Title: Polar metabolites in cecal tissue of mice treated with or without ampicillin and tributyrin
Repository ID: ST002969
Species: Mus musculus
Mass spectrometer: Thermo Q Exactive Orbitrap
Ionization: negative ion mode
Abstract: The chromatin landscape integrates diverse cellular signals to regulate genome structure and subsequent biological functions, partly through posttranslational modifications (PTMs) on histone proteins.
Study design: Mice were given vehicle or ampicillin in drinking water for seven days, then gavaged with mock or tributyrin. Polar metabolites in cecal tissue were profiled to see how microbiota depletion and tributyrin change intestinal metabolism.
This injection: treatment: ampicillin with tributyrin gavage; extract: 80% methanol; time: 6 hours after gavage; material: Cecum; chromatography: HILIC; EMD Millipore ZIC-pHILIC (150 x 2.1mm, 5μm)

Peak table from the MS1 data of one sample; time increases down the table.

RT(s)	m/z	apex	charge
797	139.985	2.0e5	-
797	348.087	1.7e5	1
797	72.999	1.6e5	-
797	137.987	8.9e4	-
797	252.066	8.0e4	-
797	300.039	7.0e4	-
799	59.014	3.3e5	-
799	200.056	1.5e5	-
799	138.020	1.4e5	-
799	313.056	3.7e4	-
799	211.039	3.7e4	-
800	452.140	5.8e4	1
800	472.179	3.7e4	1
801	298.114	2.8e5	1
801	145.014	2.3e5	-
801	198.050	2.1e5	-
801	88.004	1.6e5	-
801	205.035	1.3e5	-
801	167.013	1.2e5	-
801	116.072	6.8e4	-
801	189.088	6.8e4	-
801	283.068	5.6e4	-
801	216.088	5.4e4	-
801	175.025	4.8e4	-
801	159.041	4.4e4	-
801	149.994	3.9e4	-
801	144.030	3.7e4	-
803	287.052	3.6e5	1
803	206.031	2.2e5	-
803	292.067	2.0e5	1
803	175.072	1.2e5	-
803	126.031	1.1e5	-
803	213.976	9.8e4	-
803	271.102	8.8e4	-
803	94.981	8.8e4	-
803	245.114	8.2e4	-
803	148.033	6.8e4	-
803	294.993	5.3e4	-
803	99.045	4.5e4	-
805	72.009	3.3e5	-
805	310.078	2.5e5	1
805	143.035	1.6e5	-
805	109.041	1.6e5	-
805	133.014	8.0e4	-
805	174.013	7.3e4	-
805	200.068	4.7e4	-
805	172.958	4.5e4	-
805	665.173	1.0e5	1
805	486.195	1.0e5	1
805	460.168	3.7e4	1
807	254.015	1.4e5	-
807	107.036	1.3e5	-
807	236.005	6.9e4	-
807	259.091	6.2e4	-
807	94.030	6.1e4	-
807	132.057	5.7e4	-
807	145.052	5.6e4	-
807	166.062	3.9e4	-
807	563.141	6.8e4	1
807	484.143	6.6e4	-
809	186.038	1.5e5	-
809	221.067	1.1e5	-
809	84.991	5.3e4	-
809	92.026	4.7e4	-
809	136.052	4.2e4	-
809	591.253	5.8e4	1
811	142.917	1.3e5	-
811	140.072	7.4e4	-
811	122.072	3.6e4	-
811	533.173	8.4e4	1
811	547.153	5.6e4	1
811	519.157	3.9e4	1
813	383.083	3.0e5	1
813	123.902	1.3e5	-
813	355.124	8.3e4	-
813	184.061	6.5e4	-
813	327.057	6.3e4	-
813	365.072	5.1e4	-
813	222.049	4.8e4	-
813	112.017	4.4e4	-
813	144.078	3.9e4	-
813	254.933	3.7e4	-
813	510.194	2.0e5	1
813	491.162	1.5e5	1
815	142.917	2.1e5	-
815	383.119	1.1e5	-
815	435.051	5.8e4	-
815	371.119	5.6e4	-
815	437.048	5.3e4	-
815	203.092	4.1e4	-
815	555.174	8.6e4	1
817	140.919	2.1e5	-
817	272.980	8.1e4	-
817	601.176	1.1e5	1
817	535.189	1.1e5	1
818	72.999	1.4e5	-
818	107.036	1.3e5	-
818	181.029	1.3e5	-
818	211.001	1.2e5	-
818	335.079	9.1e4	-
818	270.982	9.1e4	-
818	132.057	4.9e4	-
818	92.026	4.8e4	-
818	121.052	4.7e4	-
818	178.815	4.3e4	-
818	327.094	4.3e4	-
818	90.010	4.3e4	-
819	499.148	1.0e5	1
820	270.946	3.1e5	-
820	163.073	2.5e5	-
820	323.079	1.7e5	-
820	279.053	1.4e5	-
820	366.046	4.5e4	-
820	379.105	3.6e4	-
821	808.120	5.7e4	1
822	272.944	3.3e5	-
822	172.062	1.9e5	-
822	173.082	1.0e5	-
822	102.957	8.2e4	-
822	359.084	7.5e4	-
822	309.063	4.3e4	-
822	413.071	4.1e4	-
822	104.954	3.7e4	-
823	587.160	8.0e4	1
824	214.783	2.7e5	-
824	216.780	2.5e5	-
824	155.066	1.5e5	-
824	212.786	1.4e5	-
824	218.778	1.1e5	-
824	364.049	7.4e4	-
824	212.021	6.9e4	-
824	303.058	5.4e4	-
824	224.980	4.0e4	-
824	211.986	3.6e4	-
825	565.071	4.0e4	1
826	92.928	3.4e5	-
826	258.982	1.2e5	-
826	108.902	1.2e5	-
826	260.980	1.1e5	-
826	248.945	8.1e4	-
826	333.069	8.1e4	-
826	110.899	6.3e4	-
826	421.035	5.5e4	-
826	96.922	5.3e4	-
826	220.776	5.2e4	-
826	423.033	4.4e4	-
826	99.970	4.3e4	-
826	239.003	3.9e4	-
828	335.050	3.5e5	1
828	176.826	2.8e5	-
828	94.925	2.3e5	-
828	347.085	1.9e5	-
828	108.013	1.6e5	-
828	72.993	1.5e5	-
828	116.035	1.5e5	-
828	130.023	1.2e5	-
828	168.018	1.0e5	-
828	246.947	8.5e4	-
828	387.114	8.5e4	-
828	215.033	8.1e4	-
828	115.004	7.9e4	-
828	347.103	7.5e4	-
828	275.054	6.8e4	-
828	246.057	6.5e4	-
828	326.099	6.0e4	-
828	178.823	4.8e4	-
828	359.119	4.3e4	-
828	165.837	3.6e4	-
828	521.122	1.5e5	1
828	521.173	1.5e5	1
828	509.138	8.8e4	1
828	533.137	8.4e4	1
830	209.030	2.6e5	-
830	82.972	2.4e5	-
830	228.009	2.1e5	-
830	189.004	2.0e5	-
830	208.935	1.6e5	-
830	181.966	1.5e5	-
830	359.048	1.5e5	-
830	367.105	1.3e5	-
830	175.828	8.6e4	-
830	282.033	7.5e4	-
830	341.109	7.4e4	-
830	210.931	7.0e4	-
830	269.014	6.5e4	-
830	264.055	5.8e4	-
830	267.072	5.6e4	-
830	183.963	5.1e4	-
830	349.090	4.9e4	-
830	204.056	4.9e4	-
830	163.840	4.3e4	-
830	371.083	4.2e4	-
830	231.028	4.1e4	-
830	353.089	4.0e4	-
830	219.051	3.9e4	-
830	202.997	3.9e4	-
830	471.079	3.9e4	1
832	320.092	3.1e5	1
832	57.034	3.1e5	-
832	271.004	2.8e5	-
832	205.052	2.7e5	-
832	105.019	1.5e5	-
832	286.978	1.0e5	-
832	190.054	6.6e4	-
832	124.040	5.6e4	-
832	379.069	5.6e4	-
832	174.041	5.5e4	-
832	245.007	5.2e4	-
832	249.061	4.7e4	-
832	218.030	4.4e4	-
832	244.023	4.3e4	-
832	199.001	4.3e4	-
832	449.107	1.4e5	-
832	529.158	1.2e5	1
832	610.160	7.6e4	1
832	558.991	5.7e4	-
832	539.105	5.4e4	1
832	543.017	5.2e4	-
832	541.122	4.5e4	1
832	591.139	4.1e4	1
832	451.103	3.9e4	1
834	112.988	3.0e5	-
834	161.009	2.0e5	-
834	83.014	1.7e5	-
834	125.001	1.7e5	-
834	132.868	1.6e5	-
834	158.082	1.3e5	-
834	263.044	7.8e4	-
834	110.036	6.8e4	-
834	136.052	5.6e4	-
834	445.107	1.8e5	1
834	521.034	1.6e5	1
834	771.064	1.1e5	1
834	646.049	9.6e4	1
834	537.008	8.5e4	-
834	787.036	5.8e4	1
834	662.022	3.9e4	1
836	134.895	3.5e5	-
836	281.088	2.8e5	1
836	152.872	2.8e5	-
836	294.993	1.7e5	-
836	313.056	1.6e5	-
836	154.869	1.6e5	-
836	136.892	1.5e5	-
836	250.093	1.0e5	-
836	134.865	1.0e5	-
836	78.959	9.0e4	-
836	290.088	7.9e4	-
836	214.996	7.8e4	-
836	304.071	7.6e4	-
836	280.104	6.5e4	-
836	136.863	4.9e4	-
836	327.087	4.7e4	-
836	543.174	1.2e5	1
836	538.145	8.1e4	1
836	613.051	8.0e4	1
836	495.075	4.3e4	1
838	196.000	2.0e5	-
838	102.056	6.5e4	-
838	355.124	6.1e4	-
838	293.176	6.1e4	-
838	92.026	5.1e4	-
838	229.072	5.0e4	-
838	555.138	1.0e5	1
840	121.030	2.2e5	-
840	321.083	5.6e4	-
840	468.140	1.4e5	-
840	584.113	4.7e4	-
840	811.589	4.5e4	-
841	401.130	2.2e5	-
841	306.048	5.0e4	-
841	144.006	3.9e4	-
843	123.962	2.6e5	-
843	111.947	8.8e4	-
843	124.097	5.7e4	-
844	875.097	1.5e5	-
845	146.059	1.5e5	-
845	270.076	6.1e4	-
846	572.080	2.1e5	1
846	543.042	1.2e5	1
846	668.057	6.6e4	1
847	81.953	1.2e5	-
847	348.087	9.7e4	-
847	80.965	6.2e4	-
847	63.962	5.4e4	-
847	86.025	4.0e4	-
847	793.072	6.2e4	1
849	288.120	3.2e5	-
849	123.963	2.7e5	-
849	125.036	2.3e5	-
849	123.828	7.7e4	-
849	106.981	7.1e4	-
849	250.020	6.5e4	-
849	137.036	6.2e4	-
849	559.169	6.3e4	1
849	874.597	4.1e4	1
851	88.004	7.1e4	-
851	340.115	4.8e4	-
853	125.900	4.8e4	-
853	413.134	4.3e4	-
855	369.084	7.1e4	-
855	116.072	5.4e4	-
855	184.061	4.8e4	-
855	296.100	3.8e4	-
857	73.000	1.7e5	-
857	298.023	5.1e4	-
857	211.001	4.4e4	-
857	331.072	4.1e4	-
858	290.055	3.9e4	-
859	771.064	1.1e5	1
859	787.037	5.6e4	1
859	493.047	4.8e4	1
859	456.087	4.1e4	1
860	107.036	1.9e5	-
860	230.013	7.2e4	-
860	339.074	5.8e4	-
860	136.052	5.2e4	-
860	110.025	4.1e4	-
861	521.034	1.6e5	1
861	537.008	7.9e4	1
861	646.050	7.0e4	1
861	662.022	3.8e4	1
862	316.034	1.7e5	-
862	123.902	1.3e5	-
862	286.978	8.4e4	-
862	389.073	7.4e4	-
862	254.034	6.7e4	-
862	239.140	6.1e4	-
862	191.037	6.1e4	-
862	205.035	5.5e4	-
862	135.971	4.1e4	-
862	157.051	3.7e4	-
862	170.021	3.6e4	-
863	464.108	5.5e4	1
863	558.991	5.2e4	1
863	543.017	4.4e4	1
864	271.004	2.8e5	-
864	59.014	2.2e5	-
864	327.087	1.8e5	-
864	269.014	1.6e5	-
864	245.078	1.2e5	-
864	275.088	8.7e4	-
864	365.053	4.5e4	-
864	314.019	4.4e4	-
866	117.019	2.6e5	-
866	228.993	2.5e5	-
866	103.999	2.3e5	-
866	144.006	1.1e5	-
866	205.072	9.4e4	-
866	231.099	8.5e4	-
866	191.995	7.9e4	-
866	206.031	7.9e4	-
866	140.072	6.7e4	-
866	138.987	5.8e4	-
866	236.005	5.6e4	-
866	228.000	5.4e4	-
866	170.997	5.2e4	-
866	226.012	4.9e4	-
866	125.900	4.5e4	-
866	175.061	4.4e4	-
866	313.004	4.1e4	-
866	78.959	3.9e4	-
866	263.060	3.8e4	-
866	525.035	2.5e5	1
868	114.020	1.5e5	-
868	95.025	8.9e4	-
868	264.109	8.6e4	-
868	278.043	6.3e4	-
868	305.063	5.6e4	-
868	323.073	4.8e4	-
868	174.013	4.7e4	-
868	112.017	4.1e4	-
868	230.067	3.6e4	-
870	103.040	3.5e5	-
870	59.014	2.4e5	-
870	254.015	1.7e5	-
870	273.029	9.5e4	-
870	199.034	8.0e4	-
870	161.009	7.4e4	-
870	209.067	5.2e4	-
870	166.054	4.8e4	-
870	237.062	4.7e4	-
870	161.057	4.0e4	-
872	262.057	3.6e5	-
872	105.019	7.7e4	-
872	102.056	5.8e4	-
872	179.997	4.9e4	-
872	117.056	4.4e4	-
872	217.016	4.1e4	-
874	180.067	4.0e4	-
874	255.233	3.8e4	-
874	164.984	3.6e4	-
874	644.147	4.1e4	1
876	78.959	6.2e4	-
876	245.093	5.6e4	-
876	159.066	5.0e4	-
876	787.117	1.2e5	1
876	503.120	9.2e4	1
876	686.101	3.7e4	-
878	298.029	8.3e4	-
